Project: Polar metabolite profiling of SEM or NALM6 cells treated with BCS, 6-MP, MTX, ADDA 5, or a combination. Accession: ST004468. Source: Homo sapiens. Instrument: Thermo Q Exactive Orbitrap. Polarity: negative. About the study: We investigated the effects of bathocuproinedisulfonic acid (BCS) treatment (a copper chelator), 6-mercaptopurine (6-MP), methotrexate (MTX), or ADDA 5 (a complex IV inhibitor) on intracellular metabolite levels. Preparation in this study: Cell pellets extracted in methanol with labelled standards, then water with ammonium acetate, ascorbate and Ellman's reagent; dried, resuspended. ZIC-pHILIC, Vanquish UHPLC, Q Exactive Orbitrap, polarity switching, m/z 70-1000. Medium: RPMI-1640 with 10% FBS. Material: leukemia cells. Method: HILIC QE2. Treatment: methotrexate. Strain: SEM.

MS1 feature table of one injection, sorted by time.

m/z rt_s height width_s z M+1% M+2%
96.960 712 1.2e6 4 - - -
409.043 712 5.3e5 40 1 16 -
393.048 712 4.9e5 3 - - -
423.057 712 4.1e5 14 - - -
279.036 712 3.2e5 9 1 14 -
177.030 712 2.6e5 7 - - -
134.049 712 2.4e5 10 - - -
364.991 712 2.3e5 4 1 21 -
383.064 712 2.3e5 10 - - -
193.036 712 2.0e5 13 - - -
229.987 712 1.9e5 4 - - -
443.014 714 8.0e5 12 1 19 -
345.058 714 2.1e5 16 - - -
439.021 715 1.8e5 10 1 36 -
306.015 715 2.3e6 12 - - -
312.008 715 2.4e5 30 - - -
277.018 715 2.0e5 16 - - -
338.966 715 1.7e5 17 - - -
235.027 717 3.5e5 16 - - -
651.077 717 2.1e5 8 - - -
304.996 717 1.8e6 10 1 9 10
133.016 717 1.3e6 42 - - -
263.022 717 1.0e6 10 1 8 -
336.057 717 9.4e5 16 1 12 -
242.031 717 7.3e5 12 1 11 -
418.960 717 5.4e5 13 1 15 8
245.011 717 5.0e5 10 - - -
233.011 717 4.8e5 13 1 12 -
304.000 717 4.6e5 11 - - -
165.035 717 2.8e5 6 - - -
262.025 717 2.7e5 10 - - -
305.063 718 5.8e5 13 1 12 -
321.008 718 2.1e5 15 1 18 -
322.971 718 1.4e6 13 1 8 3
201.053 718 8.0e5 18 1 8 -
290.948 718 6.1e5 11 1 16 17
617.155 718 4.5e5 11 1 15 14
132.996 718 4.5e5 12 - - -
340.982 718 4.1e5 13 - - -
76.970 718 3.4e5 4 - - -
204.981 718 2.3e5 13 - - -
270.992 718 2.1e5 20 - - -
320.993 718 2.1e5 15 1 22 -
410.991 718 1.9e5 10 1 27 -
588.076 720 2.3e5 12 1 21 -
128.969 720 9.4e5 15 1 13 17
273.006 720 3.6e5 4 - - -
221.939 720 3.6e5 11 - - -
200.954 720 2.9e5 12 - - -
202.942 720 2.7e5 13 - - -
149.956 720 2.6e5 13 - - -
161.027 720 2.1e5 13 - - -
364.052 721 1.7e6 16 - - -
292.067 721 5.9e5 19 1 15 -
154.949 721 4.0e5 12 - - -
296.026 721 3.9e5 18 - - -
299.916 721 3.4e5 10 - - -
110.971 721 3.4e5 16 - - -
300.914 721 2.7e5 10 - - -
304.012 721 2.0e5 16 - - -
219.063 721 2.0e5 12 - - -
278.015 723 3.7e5 19 - - -
226.933 723 3.4e5 10 - - -
365.055 723 2.7e5 19 - - -
215.057 723 2.1e5 16 - - -
200.966 724 1.9e5 16 - - -
96.960 726 2.1e6 9 - - -
210.973 726 2.3e5 15 - - -
72.993 729 2.5e5 21 - - -
78.959 729 1.7e5 4 - - -
594.927 730 3.1e5 10 1 26 25
235.010 733 8.5e5 13 1 8 -
320.063 733 3.1e5 22 1 16 -
504.930 735 2.0e6 15 1 23 -
251.962 735 8.9e5 15 - - -
362.084 735 4.7e5 14 - - -
442.017 735 3.9e5 17 - - -
231.015 735 2.9e5 15 - - -
78.959 735 1.8e5 6 - - -
111.021 735 1.8e5 23 - - -
402.995 736 5.2e5 18 - - -
194.928 736 6.0e5 14 - - -
392.904 736 3.9e5 17 1 17 -
142.016 736 3.1e5 18 - - -
252.463 737 1.8e5 15 - - -
186.005 738 4.6e5 18 - - -
506.928 738 2.9e5 14 - - -
98.956 738 1.8e5 24 - - -
216.910 739 3.6e5 26 - - -
415.956 739 2.6e5 15 - - -
318.047 739 2.4e5 17 - - -
100.988 739 2.0e5 8 - - -
174.042 739 1.9e5 17 - - -
440.049 740 2.6e5 11 - - -
124.018 741 1.6e6 14 1 7 -
123.010 741 1.1e6 15 1 7 -
305.063 741 3.2e5 11 1 12 -
316.031 741 1.8e5 15 1 7 -
216.015 742 1.6e6 17 - - -
125.026 742 7.5e5 18 - - -
365.037 742 2.9e5 20 - - -
244.046 743 4.4e5 12 - - -
290.968 744 2.6e5 15 - - -
111.010 745 1.5e6 33 1 6 -
212.990 745 2.1e5 15 - - -
338.989 747 3.9e5 26 - - -
333.047 747 1.8e5 35 - - -
163.026 748 2.2e6 17 1 5 -
423.023 750 3.6e5 7 1 15 -
391.033 750 1.7e5 24 1 6 -
604.071 750 2.0e5 14 1 29 -
310.988 751 2.5e5 16 - - -
453.089 751 2.0e5 30 - - -
481.977 754 1.7e6 15 1 10 3
251.470 754 6.2e5 17 2 18 -
503.946 754 4.9e5 14 1 26 15
201.041 754 2.3e5 18 - - -
219.015 756 2.0e5 17 - - -
402.012 756 2.0e5 18 - - -
449.058 757 2.6e5 14 1 18 -
421.063 757 4.6e5 15 1 20 -
382.063 759 6.8e5 15 - - -
363.038 759 3.4e5 21 - - -
344.977 759 2.1e5 12 1 15 -
247.010 760 5.0e5 12 1 12 -
337.042 760 4.7e5 28 1 12 -
274.057 760 2.7e5 15 1 13 -
198.060 760 2.7e5 8 - - -
380.052 760 2.6e5 15 - - -
381.048 762 1.2e6 13 - - -
335.062 762 1.1e6 82 1 14 4
140.037 762 2.8e5 15 - - -
166.016 762 2.7e5 20 - - -
184.026 762 1.9e5 18 - - -
286.068 763 1.9e5 12 1 15 19
304.079 763 4.4e5 11 - - -
360.057 763 2.6e5 12 1 17 -
125.008 763 2.5e5 18 - - -
330.047 763 2.0e5 15 - - -
197.972 763 2.0e5 6 - - -
197.977 765 1.5e6 11 - - -
138.987 765 5.5e5 17 - - -
125.996 765 4.4e5 17 - - -
139.995 765 2.2e5 18 - - -
154.006 765 1.9e5 21 - - -
291.036 765 1.8e5 22 - - -
352.052 765 1.7e5 23 - - -
171.140 765 1.7e5 357 - - -
390.068 766 4.2e5 16 1 21 -
116.984 766 2.2e6 15 - - -
151.995 766 1.7e6 18 1 8 33
198.987 766 1.0e6 9 - - -
136.995 766 7.2e5 15 - - -
197.974 766 5.7e5 14 - - -
197.971 766 2.6e5 12 - - -
167.990 766 2.5e5 12 - - -
96.004 766 2.4e5 14 - - -
351.057 766 2.1e5 17 - - -
418.963 768 3.1e5 12 1 20 7
110.992 768 1.9e6 17 1 6 7
108.005 768 1.7e6 12 1 10 7
319.031 768 6.3e5 18 - - -
168.985 768 5.4e5 15 - - -
317.936 768 1.7e5 14 - - -
122.992 769 2.7e6 15 1 9 26
197.997 769 1.5e6 17 - - -
197.978 769 1.5e6 15 - - -
197.995 769 1.4e6 15 - - -
198.060 769 6.7e5 11 - - -
107.992 769 5.6e5 17 - - -
154.005 769 5.4e5 17 - - -
154.003 769 5.2e5 17 - - -
198.000 769 3.5e5 11 - - -
154.048 769 2.5e5 17 - - -
135.988 771 8.0e5 17 - - -
200.986 771 7.4e5 18 - - -
156.002 771 3.2e5 18 - - -
251.041 771 2.0e5 18 - - -
154.986 771 1.8e5 6 - - -
461.057 772 1.2e6 15 1 21 3
172.026 772 6.3e5 41 - - -
219.969 772 5.1e5 18 - - -
267.072 772 2.5e5 14 - - -
458.902 772 2.5e5 24 - - -
259.046 772 2.3e5 15 1 19 -
372.057 772 2.1e5 9 1 22 -
233.030 772 1.7e5 9 - - -
153.992 774 4.6e5 11 - - -
349.041 774 3.7e5 11 1 14 -
339.057 774 3.7e5 15 - - -
287.041 774 3.3e5 14 - - -
236.998 774 2.2e5 25 - - -
226.019 775 2.7e5 32 - - -
307.031 775 2.2e5 11 1 19 -
260.041 775 1.8e5 11 - - -
94.981 777 2.5e6 90 - - -
169.993 777 9.6e5 45 - - -
91.022 777 3.5e5 277 - - -
304.031 777 2.3e5 11 - - -
134.995 780 1.9e5 21 - - -
427.054 781 3.3e5 21 - - -
236.933 783 2.2e5 22 - - -
138.966 785 4.3e5 26 - - -
221.031 786 2.2e5 14 - - -
337.042 788 1.2e6 14 1 15 3
256.955 788 8.2e5 21 1 7 2
87.009 788 6.8e5 138 - - -
521.983 792 1.3e6 16 1 13 4
543.952 792 8.3e5 18 1 24 15
579.028 794 2.9e5 13 1 19 9
271.473 795 2.5e5 18 - - -
141.021 795 9.0e5 18 1 7 -
312.036 799 2.7e5 17 1 15 -
80.965 800 5.9e5 6 - - -
345.058 801 7.7e5 14 - - -
219.015 801 7.4e5 15 - - -
349.042 804 2.8e5 20 1 16 -
289.020 806 2.0e5 17 1 14 -
205.000 812 1.7e5 18 - - -
303.036 812 1.7e5 17 1 18 -
135.031 815 7.0e5 138 - - -
187.967 817 1.9e5 15 - - -
259.009 817 1.9e5 14 1 10 -
337.042 819 9.4e5 28 1 12 3
394.063 826 2.9e5 20 1 17 -
80.965 830 5.6e5 32 - - -
173.010 833 3.3e5 46 - - -
319.031 835 3.7e5 18 1 14 -
345.058 836 6.5e5 14 1 13 4
373.042 836 3.6e5 15 - - -
440.011 836 2.4e5 15 - - -
284.041 838 3.0e5 12 - - -
240.052 838 2.3e6 12 1 11 2
342.045 838 1.4e6 15 1 10 2
128.037 838 6.6e5 311 1 6 -
216.052 838 5.5e5 14 1 9 -
418.030 838 4.8e5 11 1 9 4
663.117 838 3.6e5 10 1 27 11
159.529 838 3.4e5 14 - - -
172.063 838 2.3e5 15 - - -
110.026 840 8.3e5 15 1 5 -
80.965 840 5.6e5 31 - - -
196.062 840 1.7e5 14 - - -
435.078 840 1.7e5 28 - - -
364.027 841 3.1e5 15 1 9 -
273.062 842 4.8e5 16 1 13 -
335.062 843 7.9e5 16 1 13 -
165.020 844 1.8e5 287 - - -
275.041 846 2.3e5 19 - - -
217.036 846 2.2e5 23 - - -
347.026 872 9.6e5 17 1 14 3
185.988 872 2.0e5 124 - - -
229.977 873 2.2e5 126 - - -
195.087 879 3.8e5 26 - - -
173.105 881 3.0e6 23 1 7 -
131.084 881 1.3e6 23 - - -
188.021 883 2.0e5 66 - - -
183.114 884 1.2e6 24 - - -
178.061 884 3.4e5 27 - - -
138.095 886 4.0e5 23 - - -
116.930 890 6.0e5 58 - - -
194.907 892 3.3e5 77 - - -
519.050 896 2.0e5 18 1 21 10
254.982 901 2.7e5 15 1 7 5
105.020 909 3.4e5 15 - - -
214.000 918 8.5e5 170 - - -
105.020 924 3.5e5 29 - - -
170.011 926 4.5e5 179 - - -
89.024 927 3.2e5 14 - - -
135.031 941 5.5e5 14 - - -
111.010 941 4.6e5 22 - - -
89.024 941 3.3e5 6 - - -
94.981 949 2.2e6 19 - - -
378.988 949 4.5e5 19 - - -
366.971 950 1.7e5 25 1 16 10
101.025 952 3.2e5 8 - - -
322.981 952 1.8e5 21 1 14 -
432.942 953 2.5e5 18 1 15 8
426.955 955 1.7e5 6 1 17 -
135.031 957 5.3e5 19 - - -
111.010 957 4.3e5 43 - - -
89.024 961 3.2e5 36 - - -
141.003 969 1.8e5 20 1 9 -
94.981 974 2.1e6 14 - - -
101.025 974 3.0e5 43 - - -
94.981 980 2.0e6 6 - - -
135.031 980 5.3e5 14 - - -
105.020 986 3.4e5 28 - - -
135.031 992 5.0e5 8 - - -
363.977 995 5.7e5 19 1 14 3
111.010 997 4.0e5 5 - - -
89.024 1000 3.7e5 28 - - -
121.031 1000 3.1e5 73 1 6 -
118.943 1000 3.1e5 252 - - -
94.981 1002 2.0e6 22 - - -
135.031 1005 5.1e5 14 - - -
105.020 1011 3.0e5 6 - - -
105.020 1017 3.1e5 6 - - -
166.055 1020 1.7e5 384 - - -
94.981 1030 2.0e6 14 - - -
154.949 1034 1.7e5 231 - - -
105.020 1036 3.3e5 9 - - -
111.010 1037 3.9e5 54 - - -
94.981 1042 1.9e6 11 - - -
172.959 1044 2.3e5 229 - - -
105.020 1048 3.3e5 16 - - -
135.031 1051 5.3e5 51 - - -
94.981 1061 1.9e6 11 - - -
105.020 1061 3.3e5 6 - - -
111.010 1062 3.7e5 14 - - -
105.020 1075 3.4e5 9 - - -
180.959 1090 2.1e5 147 - - -
246.930 1093 2.0e5 79 1 15 15
94.993 1093 1.9e5 170 - - -
135.031 1101 5.4e5 51 - - -
111.010 1102 4.0e5 63 - - -
140.979 1105 1.2e6 7 - - -
96.988 1105 7.9e5 6 - - -
94.981 1110 2.2e6 74 - - -
873.381 1110 2.5e5 12 - - -
127.005 1110 2.4e5 13 - - -
99.009 1110 2.3e5 20 - - -
128.000 1111 2.3e5 33 - - -
122.932 1111 1.7e5 7 - - -
180.927 1113 9.3e5 36 - - -
334.880 1113 2.0e5 7 - - -
228.920 1114 5.7e5 8 - - -
185.977 1114 4.7e5 33 - - -
163.015 1114 4.0e5 19 - - -
248.895 1114 3.5e5 29 - - -
163.995 1114 2.2e5 33 - - -
162.954 1116 8.0e5 15 - - -
400.890 1116 3.3e5 7 - - -
162.951 1116 2.7e5 7 - - -
449.861 1117 3.6e5 22 - - -
211.954 1117 3.4e5 28 - - -
182.924 1117 3.4e5 33 - - -
420.864 1117 3.2e5 20 - - -
454.852 1117 2.7e5 5 - - -
122.965 1117 2.7e5 12 - - -
79.865 1117 2.3e5 13 - - -
620.814 1117 2.1e5 9 - - -
82.975 1119 1.2e6 17 - - -
203.987 1119 1.1e6 33 - - -
352.862 1119 9.5e5 26 - - -
296.919 1119 6.6e5 26 - - -
228.923 1119 5.8e5 12 - - -
334.913 1119 3.4e5 28 - - -
82.973 1119 3.1e5 29 - - -
400.833 1119 1.9e5 19 - - -
228.913 1119 1.9e5 7 - - -
295.405 1120 7.1e5 26 - - -
633.296 1120 6.6e5 20 2 55 -
288.887 1120 3.9e5 27 - - -
401.370 1120 2.1e6 21 1 11 -
758.757 1120 1.7e6 23 - - -
453.850 1120 1.7e6 24 - - -
286.890 1120 1.2e6 28 - - -
144.977 1120 1.2e6 22 - - -
719.264 1120 8.1e5 20 - - -
190.956 1120 8.1e5 32 - - -
392.855 1120 7.6e5 27 - - -
802.740 1120 7.2e5 29 - - -
666.282 1120 7.1e5 19 - - -
932.697 1120 4.3e5 23 - - -
548.829 1120 4.1e5 26 - - -
315.402 1120 2.5e5 21 2 64 -
122.973 1120 2.3e5 19 - - -
375.923 1120 2.2e5 29 - - -
767.747 1120 2.2e5 7 - - -
230.948 1120 2.1e5 8 - - -
70.313 1120 2.1e5 9 - - -
400.656 1120 1.8e5 19 - - -
699.775 1120 1.7e5 7 - - -
564.792 1120 1.7e5 13 - - -
579.811 1121 2.6e6 23 - - -
368.384 1121 1.9e6 25 2 68 -
580.313 1121 3.6e5 20 - - -
791.743 1121 2.4e6 23 - - -
348.388 1121 2.2e6 25 - - -
312.914 1121 2.1e6 29 - - -
844.726 1121 2.0e6 20 - - -
80.012 1121 1.7e6 42 - - -
613.802 1121 1.6e6 22 - - -
526.828 1121 1.3e6 22 - - -
970.686 1121 1.1e6 22 - - -
171.961 1121 9.1e5 32 - - -
560.317 1121 7.6e5 15 2 62 -
767.417 1121 6.6e5 13 - - -
362.891 1121 6.0e5 25 - - -
789.407 1121 5.8e5 16 - - -
272.921 1121 5.0e5 30 - - -
402.884 1121 4.4e5 25 - - -
860.051 1121 3.8e5 12 - - -
895.371 1121 3.7e5 23 - - -
653.797 1121 3.4e5 20 - - -
696.773 1121 2.9e5 16 - - -
122.964 1121 2.9e5 10 - - -
335.398 1121 2.6e5 8 - - -
103.414 1121 2.6e5 14 - - -
